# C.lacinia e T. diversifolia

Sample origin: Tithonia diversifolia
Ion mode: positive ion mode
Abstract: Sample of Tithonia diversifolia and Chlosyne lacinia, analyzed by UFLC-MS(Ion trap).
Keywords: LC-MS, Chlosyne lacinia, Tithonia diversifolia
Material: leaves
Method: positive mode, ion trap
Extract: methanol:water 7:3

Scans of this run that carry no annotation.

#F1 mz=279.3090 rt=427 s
149.167 (65), 201.117 (18), 205.150 (40), 219.120 (100), 261.289 (5)

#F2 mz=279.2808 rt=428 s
149.111 (67), 173.105 (7), 201.130 (24), 205.120 (35), 219.121 (100), 261.274 (4)

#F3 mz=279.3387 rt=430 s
149.122 (92), 201.176 (13), 204.911 (6), 205.183 (9), 219.137 (100), 223.055 (6), 260.273 (6)

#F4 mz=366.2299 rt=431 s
127.168 (10), 209.208 (9), 229.174 (8), 231.124 (18), 249.111 (9), 269.177 (35), 295.181 (100), 313.195 (40), 330.190 (12), 331.218 (24)

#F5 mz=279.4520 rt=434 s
149.129 (58), 201.144 (16), 205.128 (37), 219.119 (100), 261.153 (10)

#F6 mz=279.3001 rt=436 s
149.120 (93), 201.142 (7), 205.151 (33), 215.260 (4), 219.156 (100), 243.101 (5)

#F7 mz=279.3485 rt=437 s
149.109 (100), 191.137 (9), 201.134 (11), 205.171 (23), 219.168 (87), 223.122 (5), 260.995 (5)

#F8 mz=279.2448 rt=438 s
149.099 (95), 191.167 (6), 201.160 (20), 205.124 (62), 215.113 (6), 219.131 (100), 233.108 (5), 261.156 (15)

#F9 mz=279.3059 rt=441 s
149.109 (81), 159.179 (4), 190.211 (4), 201.023 (4), 205.200 (31), 219.129 (100), 223.134 (5)

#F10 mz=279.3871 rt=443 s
149.143 (77), 201.107 (19), 204.775 (7), 205.136 (29), 219.130 (100)

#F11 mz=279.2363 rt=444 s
145.147 (6), 149.106 (100), 173.117 (5), 191.047 (10), 201.117 (26), 203.242 (13), 205.158 (65), 219.141 (83), 231.148 (5), 233.211 (5)

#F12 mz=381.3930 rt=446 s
185.148 (42), 201.178 (31), 211.152 (40), 215.150 (50), 229.192 (45), 233.178 (38), 239.146 (29), 243.148 (42), 257.156 (88), 275.197 (100)

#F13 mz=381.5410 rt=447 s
185.145 (41), 211.167 (38), 215.181 (97), 229.158 (50), 233.135 (37), 239.141 (35), 243.168 (28), 257.110 (75), 261.217 (28), 275.184 (100)

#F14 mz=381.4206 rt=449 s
185.184 (27), 211.134 (38), 215.185 (51), 229.179 (47), 233.147 (35), 243.148 (41), 257.178 (80), 261.173 (29), 275.189 (100), 293.169 (26)

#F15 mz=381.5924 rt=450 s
211.134 (42), 215.161 (63), 225.151 (36), 229.143 (61), 233.165 (40), 243.194 (65), 247.164 (43), 257.169 (100), 275.164 (96), 293.181 (46)

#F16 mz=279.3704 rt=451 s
149.116 (100), 201.127 (29), 205.110 (44), 209.179 (6), 215.148 (5), 219.140 (69), 261.158 (13)

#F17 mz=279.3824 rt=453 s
149.143 (82), 200.996 (4), 205.137 (42), 219.152 (100), 243.230 (6), 247.148 (5), 261.188 (11)

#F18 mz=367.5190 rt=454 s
143.167 (10), 175.135 (7), 201.186 (15), 215.156 (37), 219.207 (13), 233.158 (10), 243.133 (61), 261.195 (100), 279.191 (7), 349.243 (18)

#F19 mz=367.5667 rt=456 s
143.162 (7), 169.121 (9), 173.177 (12), 197.188 (11), 201.100 (19), 215.136 (20), 219.187 (18), 243.183 (83), 261.171 (100), 349.282 (10)

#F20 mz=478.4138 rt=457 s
191.180 (5), 195.252 (10), 231.147 (45), 249.135 (100), 285.244 (6), 363.164 (5), 390.113 (6), 425.299 (4), 442.225 (7)

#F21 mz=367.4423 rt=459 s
197.199 (10), 199.160 (13), 201.138 (18), 215.189 (32), 219.143 (12), 233.100 (13), 243.153 (75), 261.211 (100), 279.194 (16), 349.306 (10)

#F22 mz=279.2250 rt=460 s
149.107 (75), 191.116 (5), 201.154 (7), 205.085 (39), 219.162 (100), 243.218 (8), 261.133 (14)

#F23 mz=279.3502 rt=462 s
149.129 (100), 201.064 (18), 205.114 (50), 219.161 (86), 261.221 (11)

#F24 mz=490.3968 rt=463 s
175.191 (10), 176.171 (40), 207.232 (100), 225.153 (5), 231.187 (13), 249.199 (7), 255.198 (16), 273.195 (11), 309.176 (18), 472.313 (8)

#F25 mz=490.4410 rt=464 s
147.191 (6), 164.194 (5), 176.157 (34), 207.188 (100), 225.113 (5), 231.228 (7), 255.163 (17), 308.274 (4), 309.166 (8), 455.321 (5)

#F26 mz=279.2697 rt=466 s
149.159 (66), 201.108 (15), 205.123 (28), 219.108 (100), 232.211 (4), 233.086 (4), 245.242 (7), 260.180 (11)

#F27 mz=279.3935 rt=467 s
149.119 (73), 173.190 (4), 201.087 (36), 205.074 (56), 205.249 (5), 219.141 (100), 233.241 (7)

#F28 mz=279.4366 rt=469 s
149.148 (69), 201.123 (20), 204.846 (12), 205.130 (13), 219.132 (100), 261.198 (11)

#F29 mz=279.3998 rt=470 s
149.157 (61), 201.098 (27), 205.119 (47), 215.218 (5), 219.099 (100), 261.212 (5)

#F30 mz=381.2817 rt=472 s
161.167 (26), 173.085 (22), 197.167 (29), 215.236 (48), 225.197 (21), 231.203 (45), 243.164 (100), 261.201 (79), 275.173 (54), 293.175 (27)

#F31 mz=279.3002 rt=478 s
149.140 (78), 201.069 (16), 201.253 (4), 205.088 (33), 219.112 (100), 261.325 (5)

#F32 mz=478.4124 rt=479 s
145.127 (18), 231.109 (100), 249.104 (86), 317.160 (42), 363.261 (14), 389.294 (67), 407.220 (40), 425.313 (100), 443.263 (18), 460.299 (44)

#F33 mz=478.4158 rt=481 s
231.093 (98), 249.123 (100), 285.199 (28), 317.159 (16), 389.337 (52), 407.274 (53), 425.279 (91), 443.220 (13), 460.330 (86), 460.502 (17)

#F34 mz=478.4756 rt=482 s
213.090 (15), 231.107 (79), 249.105 (100), 317.145 (17), 363.322 (18), 389.351 (22), 407.305 (30), 425.222 (26), 434.274 (9), 460.340 (66)

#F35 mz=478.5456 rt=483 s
211.145 (14), 213.139 (15), 231.137 (100), 249.088 (56), 285.274 (21), 317.123 (34), 363.281 (21), 407.303 (28), 425.235 (62), 446.211 (13)

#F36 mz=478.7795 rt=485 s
212.269 (17), 231.074 (84), 249.134 (88), 317.136 (17), 363.289 (20), 389.305 (48), 407.304 (32), 424.953 (20), 425.286 (100), 460.277 (50)

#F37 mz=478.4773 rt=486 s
195.237 (61), 231.110 (83), 249.120 (91), 303.208 (24), 363.273 (25), 373.243 (22), 389.330 (25), 407.324 (23), 425.305 (100), 460.306 (43)

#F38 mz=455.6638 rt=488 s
133.175 (26), 149.168 (13), 189.189 (81), 207.231 (85), 229.149 (22), 297.222 (14), 375.259 (15), 401.248 (14), 419.280 (14), 437.276 (100)

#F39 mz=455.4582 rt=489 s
189.221 (52), 191.240 (100), 207.218 (69), 243.107 (8), 255.316 (8), 297.226 (28), 315.276 (8), 375.264 (10), 401.214 (15), 437.263 (32)

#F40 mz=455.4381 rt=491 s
173.201 (6), 189.168 (60), 191.227 (100), 207.216 (70), 231.193 (12), 297.203 (24), 375.208 (8), 401.204 (8), 419.249 (16), 437.301 (51)

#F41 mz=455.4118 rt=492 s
189.210 (50), 191.223 (100), 207.172 (49), 231.168 (11), 279.236 (6), 297.228 (18), 315.214 (15), 401.202 (15), 419.222 (12), 437.257 (44)

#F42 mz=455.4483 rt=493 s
189.239 (39), 191.217 (100), 207.214 (56), 249.054 (7), 297.169 (10), 315.203 (15), 399.304 (8), 401.191 (24), 419.198 (18), 437.264 (47)

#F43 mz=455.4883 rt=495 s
189.233 (36), 191.206 (100), 207.230 (41), 273.190 (8), 297.273 (14), 315.239 (8), 355.148 (8), 401.317 (21), 419.220 (12), 437.255 (51)

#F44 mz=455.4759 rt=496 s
189.242 (25), 191.238 (100), 207.222 (51), 231.115 (9), 297.255 (21), 315.234 (11), 335.229 (20), 401.225 (14), 419.212 (26), 437.239 (29)

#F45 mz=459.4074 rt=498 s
135.148 (9), 193.231 (95), 211.268 (100), 213.137 (13), 231.091 (63), 249.065 (13), 276.148 (9), 312.136 (9), 423.294 (39), 441.228 (34)

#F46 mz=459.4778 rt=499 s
165.172 (19), 210.853 (17), 211.233 (98), 213.043 (12), 231.111 (100), 249.177 (33), 281.242 (16), 319.131 (24), 423.293 (59), 441.284 (67)

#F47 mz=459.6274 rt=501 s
175.216 (100), 193.244 (89), 211.215 (97), 213.100 (13), 231.067 (38), 249.187 (9), 365.242 (9), 415.224 (11), 423.188 (28), 441.277 (35)

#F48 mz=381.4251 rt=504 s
169.191 (28), 181.103 (22), 187.220 (22), 197.146 (38), 215.177 (68), 225.166 (42), 243.175 (100), 261.215 (83), 275.178 (35), 363.328 (22)

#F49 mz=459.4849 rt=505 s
193.234 (100), 211.206 (51), 231.140 (46), 249.093 (18), 271.211 (8), 319.274 (8), 405.199 (15), 423.265 (37), 441.216 (10), 441.436 (9)

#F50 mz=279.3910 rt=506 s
149.096 (55), 201.115 (16), 205.137 (26), 219.131 (100), 223.228 (11), 233.179 (6), 261.311 (7)

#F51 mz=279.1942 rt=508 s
149.114 (68), 201.151 (11), 205.118 (26), 219.120 (100), 261.269 (4)

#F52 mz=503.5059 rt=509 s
147.168 (50), 185.214 (66), 193.109 (64), 199.165 (43), 217.191 (97), 219.216 (48), 235.191 (100), 309.294 (99), 327.203 (57), 485.298 (52)

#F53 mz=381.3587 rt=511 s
169.210 (16), 197.164 (29), 199.184 (16), 201.191 (14), 215.166 (62), 225.188 (24), 233.195 (17), 243.175 (100), 261.175 (37), 275.173 (19)

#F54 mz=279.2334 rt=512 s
149.092 (69), 163.148 (7), 201.178 (9), 205.205 (17), 217.117 (5), 219.129 (100), 223.148 (5), 225.273 (5), 233.061 (10), 261.238 (8)

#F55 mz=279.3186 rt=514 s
119.148 (5), 149.110 (66), 199.180 (4), 201.079 (21), 205.091 (36), 215.148 (7), 219.135 (100), 243.304 (6), 261.180 (7)

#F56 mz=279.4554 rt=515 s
149.078 (62), 201.152 (17), 205.128 (36), 219.124 (100)

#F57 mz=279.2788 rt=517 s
149.102 (96), 189.085 (5), 191.117 (9), 201.153 (44), 205.012 (42), 205.252 (5), 215.203 (9), 219.135 (100), 221.117 (6), 261.222 (4)

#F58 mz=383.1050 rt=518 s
175.165 (36), 203.154 (54), 213.141 (100), 231.214 (82), 241.160 (54), 244.148 (48), 259.215 (52), 262.172 (25), 277.198 (54), 295.171 (32)

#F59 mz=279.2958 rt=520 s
149.114 (76), 201.092 (21), 205.129 (16), 219.114 (100), 223.086 (7), 232.180 (5), 261.207 (16)

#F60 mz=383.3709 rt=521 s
175.204 (31), 185.158 (46), 203.170 (48), 213.199 (100), 231.185 (51), 241.144 (43), 249.204 (24), 259.125 (96), 277.172 (57), 295.172 (35)

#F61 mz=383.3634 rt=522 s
145.178 (32), 185.125 (57), 203.202 (29), 213.176 (76), 231.191 (73), 241.152 (56), 259.182 (100), 277.119 (99), 295.187 (36), 365.207 (29)

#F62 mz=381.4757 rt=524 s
181.199 (21), 197.140 (33), 201.181 (22), 215.206 (44), 225.179 (20), 243.177 (100), 247.142 (18), 261.209 (63), 275.207 (23), 279.175 (22)

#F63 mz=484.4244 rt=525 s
197.167 (35), 215.216 (20), 225.137 (62), 243.136 (85), 261.263 (9), 331.229 (33), 378.245 (25), 396.253 (100), 466.286 (27), 474.774 (14)

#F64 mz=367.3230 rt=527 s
173.186 (25), 175.120 (8), 199.240 (7), 201.144 (28), 215.203 (59), 219.181 (45), 233.165 (9), 243.183 (100), 261.161 (82), 279.224 (6)

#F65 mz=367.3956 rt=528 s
169.170 (12), 173.166 (15), 175.220 (9), 187.191 (16), 197.206 (17), 201.192 (16), 215.159 (45), 219.180 (54), 243.154 (100), 261.210 (52)

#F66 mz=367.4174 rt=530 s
155.185 (8), 173.215 (16), 187.203 (19), 197.167 (16), 201.179 (27), 215.210 (63), 219.165 (59), 243.154 (100), 261.192 (73), 279.154 (13)

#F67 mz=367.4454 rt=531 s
169.180 (9), 173.178 (11), 187.185 (14), 197.160 (10), 201.143 (28), 215.186 (48), 219.224 (51), 225.141 (11), 243.168 (100), 261.177 (76)

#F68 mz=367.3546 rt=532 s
173.145 (13), 187.198 (17), 197.174 (12), 201.148 (27), 215.178 (54), 219.156 (63), 225.190 (13), 243.186 (100), 261.197 (70), 279.174 (16)

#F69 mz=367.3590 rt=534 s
173.203 (18), 175.171 (11), 187.152 (17), 197.171 (27), 201.198 (17), 215.183 (73), 219.184 (38), 233.167 (21), 243.195 (100), 261.205 (57)

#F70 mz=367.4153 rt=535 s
169.205 (8), 173.181 (10), 187.179 (16), 201.161 (33), 215.153 (57), 219.187 (61), 225.047 (9), 243.176 (100), 261.208 (68), 289.213 (16)

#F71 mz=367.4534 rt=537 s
173.215 (20), 187.207 (22), 197.133 (21), 201.173 (19), 215.188 (71), 219.192 (70), 225.176 (18), 243.220 (100), 261.180 (88), 289.134 (10)

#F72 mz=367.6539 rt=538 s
175.199 (18), 197.224 (21), 201.192 (27), 215.210 (69), 219.204 (93), 243.157 (100), 244.207 (15), 261.166 (96), 262.231 (11), 279.192 (23)

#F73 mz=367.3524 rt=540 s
173.155 (15), 187.195 (20), 197.213 (14), 201.231 (19), 215.206 (36), 219.134 (52), 219.278 (8), 225.058 (9), 243.182 (100), 261.171 (55)

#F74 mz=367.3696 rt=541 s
173.174 (15), 187.176 (15), 197.170 (16), 201.172 (22), 215.213 (56), 219.204 (50), 225.166 (12), 243.179 (100), 261.183 (62), 279.208 (19)

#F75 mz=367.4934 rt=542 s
155.202 (11), 173.169 (16), 187.201 (15), 197.175 (24), 201.162 (31), 215.175 (60), 219.166 (69), 243.206 (100), 261.183 (78), 279.205 (9)

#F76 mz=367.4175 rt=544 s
187.194 (24), 191.213 (12), 197.137 (24), 201.151 (34), 215.181 (57), 219.200 (69), 233.234 (12), 243.188 (100), 261.207 (96), 279.125 (10)

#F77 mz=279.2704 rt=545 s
149.124 (100), 191.115 (9), 201.180 (14), 204.903 (10), 205.185 (28), 219.130 (93), 223.080 (5)

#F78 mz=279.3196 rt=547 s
149.133 (87), 201.126 (45), 205.138 (57), 219.105 (100), 243.117 (4), 261.256 (20)

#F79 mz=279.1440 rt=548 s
149.119 (66), 205.151 (21), 219.117 (100), 233.117 (4), 260.214 (6)

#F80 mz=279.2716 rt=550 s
149.137 (72), 201.081 (30), 205.127 (54), 215.170 (5), 217.211 (5), 219.154 (100), 221.223 (4), 243.142 (6), 261.189 (14)

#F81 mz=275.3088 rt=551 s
145.188 (46), 159.182 (45), 173.176 (44), 187.234 (61), 197.224 (27), 215.223 (100), 233.228 (18)

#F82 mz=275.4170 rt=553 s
121.162 (5), 145.174 (46), 155.168 (8), 159.169 (34), 171.179 (17), 173.148 (19), 187.222 (69), 197.180 (22), 215.220 (100), 233.213 (7)

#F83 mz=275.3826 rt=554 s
143.168 (9), 147.151 (4), 159.180 (60), 173.154 (50), 187.238 (58), 197.191 (29), 200.188 (7), 215.221 (100), 233.218 (14)

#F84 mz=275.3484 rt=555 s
133.127 (12), 135.145 (5), 143.109 (5), 145.178 (27), 171.170 (14), 173.183 (31), 187.188 (55), 197.204 (16), 215.210 (100), 233.263 (21)

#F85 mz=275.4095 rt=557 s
155.103 (11), 157.154 (8), 159.180 (31), 169.151 (16), 173.199 (25), 182.104 (6), 187.213 (44), 197.215 (12), 215.196 (100), 233.261 (9)

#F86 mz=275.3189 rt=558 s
145.172 (37), 147.110 (10), 155.202 (11), 159.128 (23), 169.198 (9), 173.201 (36), 187.213 (57), 197.157 (17), 215.261 (100), 233.148 (12)

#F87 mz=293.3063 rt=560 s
187.196 (10), 197.204 (7), 215.216 (33), 233.256 (12), 275.233 (100)

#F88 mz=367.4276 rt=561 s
171.092 (9), 183.174 (14), 197.169 (16), 201.171 (80), 215.197 (100), 219.156 (71), 233.193 (18), 243.180 (94), 261.208 (56), 279.180 (21)

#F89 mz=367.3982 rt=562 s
173.174 (24), 187.166 (15), 197.216 (10), 201.183 (60), 215.183 (64), 219.193 (43), 233.184 (13), 243.209 (100), 261.171 (69), 279.202 (9)

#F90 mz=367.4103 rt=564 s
173.170 (39), 187.174 (13), 197.178 (20), 201.161 (68), 215.179 (76), 219.195 (69), 225.154 (18), 233.240 (20), 243.163 (93), 261.210 (100)

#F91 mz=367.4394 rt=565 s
159.163 (10), 161.146 (12), 173.151 (18), 193.205 (13), 197.213 (18), 201.177 (33), 215.181 (63), 219.180 (77), 243.176 (100), 261.222 (72)

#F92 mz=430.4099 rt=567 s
161.158 (16), 189.160 (94), 207.209 (22), 227.100 (19), 231.203 (100), 248.203 (13), 255.250 (46), 273.202 (85), 359.161 (41), 377.183 (49)

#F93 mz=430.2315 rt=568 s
137.122 (20), 189.183 (74), 207.190 (26), 227.134 (17), 231.147 (100), 248.163 (45), 255.213 (67), 273.200 (100), 359.206 (19), 377.159 (20)

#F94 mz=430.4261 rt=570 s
145.135 (15), 189.151 (76), 227.226 (16), 231.188 (83), 248.166 (25), 249.086 (15), 255.151 (63), 273.167 (100), 359.156 (47), 377.171 (44)

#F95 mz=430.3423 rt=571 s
189.132 (83), 207.177 (19), 213.208 (15), 227.178 (26), 231.150 (77), 248.115 (32), 255.194 (58), 273.168 (100), 359.166 (17), 377.216 (24)

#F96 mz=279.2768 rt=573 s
149.111 (62), 201.158 (11), 205.117 (56), 215.170 (7), 219.138 (100), 223.273 (4), 243.179 (6), 261.166 (10)

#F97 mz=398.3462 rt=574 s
127.102 (8), 169.094 (12), 187.130 (10), 205.171 (100), 381.214 (12)

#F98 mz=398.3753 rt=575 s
187.179 (30), 205.112 (100), 381.282 (10)

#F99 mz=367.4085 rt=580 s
157.181 (12), 171.136 (6), 197.215 (11), 201.225 (16), 215.204 (29), 219.191 (17), 225.207 (13), 243.185 (100), 261.185 (55), 349.221 (8)

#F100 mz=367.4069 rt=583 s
183.143 (5), 197.129 (16), 201.121 (12), 215.207 (22), 219.191 (7), 225.227 (19), 233.189 (8), 243.167 (100), 261.184 (59), 331.177 (6)

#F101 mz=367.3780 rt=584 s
157.166 (11), 173.197 (21), 187.149 (8), 197.194 (19), 201.156 (14), 215.170 (18), 219.230 (16), 225.136 (16), 243.164 (100), 261.222 (44)

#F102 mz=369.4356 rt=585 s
173.211 (12), 175.210 (15), 199.222 (20), 201.232 (24), 217.189 (42), 219.172 (11), 227.201 (19), 245.222 (63), 263.189 (90), 281.179 (100)

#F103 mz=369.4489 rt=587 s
189.168 (17), 199.205 (25), 203.215 (35), 217.224 (34), 219.200 (17), 227.188 (42), 235.189 (17), 245.171 (75), 263.198 (100), 281.210 (93)

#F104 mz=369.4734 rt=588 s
171.222 (15), 199.217 (18), 201.239 (13), 203.181 (19), 217.233 (47), 219.172 (13), 227.209 (33), 245.183 (74), 263.219 (100), 281.199 (70)

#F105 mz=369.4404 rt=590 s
157.162 (14), 181.124 (20), 199.196 (43), 201.169 (17), 217.194 (42), 219.180 (12), 227.201 (21), 245.189 (38), 263.159 (100), 281.199 (76)

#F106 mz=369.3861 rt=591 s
173.183 (16), 175.168 (14), 199.211 (31), 201.233 (25), 209.157 (11), 217.201 (50), 227.209 (44), 245.204 (66), 263.225 (100), 281.192 (84)

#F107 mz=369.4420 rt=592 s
173.226 (10), 199.246 (20), 201.211 (11), 203.128 (16), 217.197 (24), 227.200 (32), 235.203 (12), 245.202 (27), 263.159 (100), 281.205 (53)

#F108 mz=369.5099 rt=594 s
181.157 (16), 191.081 (23), 199.164 (20), 201.191 (24), 217.190 (43), 219.186 (39), 227.185 (40), 245.157 (71), 263.200 (100), 281.204 (99)

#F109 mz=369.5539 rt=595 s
171.210 (21), 173.191 (19), 189.185 (23), 217.214 (34), 219.221 (21), 227.181 (39), 235.202 (31), 245.200 (87), 263.209 (100), 281.204 (72)

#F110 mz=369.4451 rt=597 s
171.114 (12), 189.232 (12), 199.233 (15), 201.203 (22), 203.215 (17), 217.218 (45), 227.211 (38), 245.177 (80), 263.203 (100), 281.184 (42)

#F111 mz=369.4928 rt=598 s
181.230 (20), 183.109 (19), 199.192 (33), 217.200 (32), 219.263 (18), 227.185 (25), 235.150 (16), 245.183 (48), 263.192 (100), 281.211 (71)

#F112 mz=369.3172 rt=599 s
163.194 (7), 171.148 (18), 191.151 (14), 199.178 (24), 217.240 (11), 227.089 (19), 235.188 (10), 245.184 (41), 263.168 (57), 281.217 (100)

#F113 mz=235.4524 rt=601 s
120.836 (16), 129.133 (26), 135.179 (6), 147.164 (75), 149.179 (4), 157.204 (100), 159.188 (35), 217.273 (8)

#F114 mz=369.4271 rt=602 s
173.182 (21), 199.201 (28), 201.148 (23), 203.155 (18), 217.176 (58), 227.186 (34), 235.195 (19), 245.211 (100), 263.186 (89), 281.191 (85)

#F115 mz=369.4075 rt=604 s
151.139 (12), 189.094 (14), 199.129 (18), 201.179 (40), 217.219 (46), 219.189 (13), 227.195 (42), 245.184 (69), 263.192 (69), 281.200 (100)

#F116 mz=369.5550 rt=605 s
181.118 (9), 191.049 (9), 199.197 (9), 201.192 (10), 217.212 (36), 219.211 (11), 227.159 (14), 245.128 (47), 263.202 (100), 281.234 (47)

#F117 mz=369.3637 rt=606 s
161.134 (11), 173.154 (14), 193.161 (11), 199.208 (38), 217.258 (31), 227.217 (38), 245.215 (100), 263.203 (87), 281.216 (88), 351.242 (11)

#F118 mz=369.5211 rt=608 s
143.144 (9), 173.173 (11), 183.211 (7), 199.189 (41), 203.165 (8), 217.125 (48), 227.222 (23), 245.183 (77), 263.195 (100), 281.231 (84)
